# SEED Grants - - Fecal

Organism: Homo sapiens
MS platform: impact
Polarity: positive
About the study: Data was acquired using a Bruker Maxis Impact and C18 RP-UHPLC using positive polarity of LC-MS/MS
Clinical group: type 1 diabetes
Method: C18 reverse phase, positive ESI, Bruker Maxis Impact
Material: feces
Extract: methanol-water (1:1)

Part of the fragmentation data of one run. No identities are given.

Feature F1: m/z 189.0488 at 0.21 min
176.9978:57
175.9976:52
171.9846:51
166.9927:62
165.0363:207
164.9920:70
163.9914:132
162.9774:81
154.9905:80
147.0263:310
139.0406:89
138.0419:75
137.0421:999
129.0159:235
120.0326:61
120.0128:56
119.0315:843
111.0146:71
105.0449:68
103.0214:91
101.0206:568
83.0102:72

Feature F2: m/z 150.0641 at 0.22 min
146.0318:285
129.0219:98
128.0204:604
124.0147:47
123.0146:443
121.0283:56
119.0367:43
118.0366:114
111.0114:42
110.0105:202
107.0044:56
106.0052:172
105.0446:59
105.0041:966
101.0233:46
100.0254:188
96.9879:124
87.9947:163
86.9933:999
82.0149:124
68.9833:179
66.0181:41

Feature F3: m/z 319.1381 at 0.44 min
319.1382:999
301.1211:47
219.0565:39
209.1276:45
209.0332:57
207.0190:43
201.0725:56
199.1120:38
191.0235:199
189.0097:52
175.0262:42
173.0139:189
171.0646:58
170.9975:50
160.0767:39
155.0030:80
147.0329:44
128.1059:37
125.0975:36
121.0657:147
98.9771:39
84.0820:69

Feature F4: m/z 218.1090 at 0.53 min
218.1101:999
215.0252:646
198.9975:509
198.9353:295
179.0029:311
174.0836:175
172.0743:205
162.0720:193
160.0656:491
146.0619:178
142.0880:252
130.9995:241
124.0760:310
112.9918:178
112.0766:247
105.0350:434
100.0752:256
98.9753:193
98.0239:263
90.0538:245
84.9602:194
84.0781:176

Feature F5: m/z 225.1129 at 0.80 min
225.1116:125
223.1463:138
209.1266:66
207.1135:290
184.9703:216
176.9828:68
174.9867:357
170.9639:63
162.1121:113
161.1094:999
160.1132:82
159.0374:85
156.9739:112
151.1234:93
150.1162:102
149.1070:73
138.9657:60
137.1101:66
120.0816:81
107.0612:84
105.0436:61
103.0544:65

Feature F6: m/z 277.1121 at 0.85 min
275.1126:331
259.1174:137
252.9639:275
236.9513:130
235.9556:108
234.9541:999
231.1127:112
231.0836:62
217.1035:58
216.9403:151
207.0565:121
205.0397:108
198.9328:108
189.0444:139
185.1096:87
176.1450:47
171.0325:60
169.0192:56
168.0776:45
167.0762:52
142.1600:49
130.1228:108

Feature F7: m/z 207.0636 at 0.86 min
188.0724:122
184.9708:163
178.0498:316
174.9856:385
170.0625:125
159.0932:125
156.9788:129
146.0607:793
144.0810:456
143.0742:528
142.0675:210
138.9661:122
132.0816:338
132.0456:293
130.0670:223
118.0664:999
117.0616:177
115.0551:366
105.0372:109
98.9868:113
91.0554:177
84.9609:362

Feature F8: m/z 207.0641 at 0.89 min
188.0711:146
178.0515:305
174.9854:295
170.0610:194
159.0927:266
156.9760:115
149.1083:109
147.0634:226
146.0610:949
144.0809:440
143.0738:661
142.0658:333
132.0827:276
132.0455:335
130.0662:254
119.0691:133
118.0661:999
117.0596:198
115.0543:193
98.9870:128
91.0545:111
84.9603:272

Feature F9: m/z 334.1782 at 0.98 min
312.9399:66
294.9160:77
258.9617:115
234.9536:55
232.9299:70
221.0956:213
217.0764:98
205.0424:54
204.0646:46
203.0813:101
199.0632:82
191.0602:77
175.0885:585
175.0339:75
158.0601:272
157.0756:96
150.0650:73
149.0612:999
132.0460:81
130.0644:117
105.0352:345
86.0956:72

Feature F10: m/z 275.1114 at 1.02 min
275.1120:435
259.1165:56
252.9637:322
236.9511:52
235.9538:164
234.9528:999
231.1207:41
217.1072:87
216.9424:179
205.0460:47
198.9324:106
185.1067:43
174.1144:70
163.0300:55
146.0619:45

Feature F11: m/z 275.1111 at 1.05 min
275.1121:392
252.9634:273
250.9394:50
235.9514:107
234.9531:999
217.1073:55
216.9412:165
198.9320:87
185.1132:60
174.1153:81
173.0132:45
158.9292:60
135.0092:40

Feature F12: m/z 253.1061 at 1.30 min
236.9538:46
235.9532:83
234.9534:999
216.9427:167
203.0233:41
198.9306:138
185.0485:48
174.9836:53
159.0302:71
149.1088:119
143.0421:59
139.0402:90
136.0758:58
133.0799:45
123.0465:51

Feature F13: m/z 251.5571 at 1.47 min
245.0350:142
235.9529:54
234.9533:999
227.0247:135
216.9431:141
215.0260:68
209.0152:69
198.9328:100
184.0058:65
181.0507:43
179.0027:65
176.0743:43
174.9849:79
149.0604:45
139.0396:344
123.0474:77
121.0797:40
120.0813:156
110.9752:86
91.0549:52

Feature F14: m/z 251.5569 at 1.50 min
245.0352:201
235.9494:127
234.9528:999
227.0251:195
209.0148:122
198.9317:109
197.0155:165
183.0336:138
179.0030:102
175.1251:132
174.9863:112
163.0889:79
147.0427:91
146.9982:106
139.0402:706
132.0818:92
128.9853:111
127.0395:80
123.0447:179
110.9760:142
107.0505:80
98.9789:109

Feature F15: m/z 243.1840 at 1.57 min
234.9541:88
217.0763:77
215.0613:114
215.0261:68
202.0191:53
199.0706:94
197.0697:78
183.1022:59
181.0501:126
173.0132:66
153.0231:49
144.1024:116
130.0879:48
128.1085:58
123.1170:359
118.0650:50
102.0918:999
98.9750:64
93.0711:49
86.1002:61
84.0807:139
81.0688:87

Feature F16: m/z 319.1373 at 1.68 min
319.1366:999
317.1940:56
303.1408:193
284.1166:46
282.0350:49
277.1293:125
262.1347:49
261.1310:174
248.9412:63
234.9624:65
231.0526:47
230.9341:61
217.0392:115
212.9178:71
211.0876:58
194.9101:48
149.0668:114
116.1074:45
105.0699:148
105.0348:90

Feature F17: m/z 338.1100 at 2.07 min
338.1111:932
314.9343:193
312.9278:356
294.9182:632
276.9769:270
276.9086:226
258.9649:999
233.9689:322
221.0719:578
217.0103:235
215.0251:178
210.0378:149
191.0627:153
185.0518:212
181.0515:178
163.1254:163
132.0820:247

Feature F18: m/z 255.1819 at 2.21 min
252.9603:204
238.1131:41
237.1249:43
236.9448:68
235.9545:150
234.9520:999
216.9408:125
198.9337:101
174.9861:48
141.0645:43
123.0566:46
70.0662:122

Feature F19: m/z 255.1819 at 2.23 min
252.9628:408
238.1805:61
236.9494:121
235.9534:158
234.9526:999
230.9292:64
220.1677:48
218.9452:49
216.9423:229
198.9910:40
198.9319:121
189.0420:42
176.9426:42
174.9863:63
159.0202:54
141.0657:56
123.0892:48
123.0563:116
98.9881:92
97.0661:57
70.0675:178

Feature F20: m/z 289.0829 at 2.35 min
259.0898:49
216.1035:65
201.0444:48
200.0785:110
199.0766:999
195.0672:46
189.0096:67
185.0827:133
183.0792:48
183.0633:44
181.0636:101
170.0983:113
170.0598:103
165.0751:77
158.0964:51
155.0853:140
154.0697:47
153.0549:113
143.0032:48
116.9877:47
110.9797:71
90.0935:48

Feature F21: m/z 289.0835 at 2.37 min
226.0869:53
219.0536:59
216.1038:82
200.0788:146
199.0773:999
185.0827:102
183.0788:64
181.0675:117
177.0082:52
170.0966:160
170.0599:77
169.0525:82
165.0696:77
155.0840:88
154.0654:68
153.0572:131
153.0217:82
128.9859:55
116.9879:57
110.9749:51
98.9747:79
90.0918:46

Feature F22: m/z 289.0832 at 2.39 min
259.0526:86
216.1044:109
200.0786:208
199.0762:999
185.0821:148
184.0744:84
181.0653:109
180.0822:96
171.1021:80
170.0977:371
168.0827:85
167.0755:78
158.9967:97
156.0833:62
155.0843:91
154.0634:67
153.0570:153
130.1225:57
125.0624:63
110.9759:59
98.9790:73
90.0920:75

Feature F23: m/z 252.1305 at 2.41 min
252.1307:122
237.1615:112
235.9530:78
234.9527:999
219.1520:185
217.9391:44
216.9425:177
207.1502:138
198.9336:62
191.1578:70
179.0058:49
174.9860:66
168.0494:44
152.0697:44
150.0926:59
146.0615:115
137.0608:69
136.1159:59
135.0940:86
123.0452:106
121.0657:87
119.0492:61

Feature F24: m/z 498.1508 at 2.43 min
495.1471:51
403.0910:45
317.0857:88
263.0916:47
251.1263:73
227.0921:74
209.0819:49
197.0833:56
194.0594:48
186.0865:117
185.0822:999
170.0582:72
154.0626:63
153.0563:168
133.0498:43
115.0395:42
97.0303:45

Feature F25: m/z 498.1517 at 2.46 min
496.1540:54
495.1487:165
471.1119:43
403.0940:51
317.0852:73
268.0713:55
259.0667:47
227.0937:86
209.0829:84
197.0817:71
194.0603:63
186.0846:76
185.0822:999
170.0582:78
167.0712:44
154.0616:60
153.0562:195
133.0499:40
115.0402:41

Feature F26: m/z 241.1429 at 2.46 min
241.1428:349
239.1783:62
239.1243:84
221.1303:588
198.9968:59
176.1328:107
175.1250:999
175.0288:60
159.0409:54
148.0796:82
146.0674:61
144.1013:62
138.0927:62
134.0965:189
133.0760:269
120.0569:55
119.0613:311
107.0639:64
106.0680:127
91.0551:94
84.9585:77
70.0672:55

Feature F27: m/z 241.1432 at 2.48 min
241.1415:213
239.1500:112
222.1295:69
221.1295:410
219.0558:41
176.1278:98
175.1251:999
148.1117:44
146.0965:62
133.0773:454
127.0894:42
120.0657:71
119.0618:292
116.0710:48
112.0853:41
107.0611:67
106.0652:84
105.0350:59
95.0482:48
91.0543:55

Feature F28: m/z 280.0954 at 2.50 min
265.1562:40
213.1153:206
205.0483:64
204.0456:656
186.0350:146
156.0128:506
125.0910:84
125.0735:41
124.0881:999
123.0804:48
122.0727:82
110.0609:51
109.0494:44
108.0456:645
95.0611:46
93.0554:49
92.0506:393

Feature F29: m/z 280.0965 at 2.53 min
214.1186:40
213.1158:209
205.0491:64
204.0459:642
186.0350:179
157.0158:51
156.0129:494
125.0910:100
124.0882:999
122.0725:79
110.0610:61
109.0491:51
108.0456:615
93.0552:44
92.0504:352

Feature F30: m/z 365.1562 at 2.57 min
365.1609:178
363.1650:999
305.1595:358
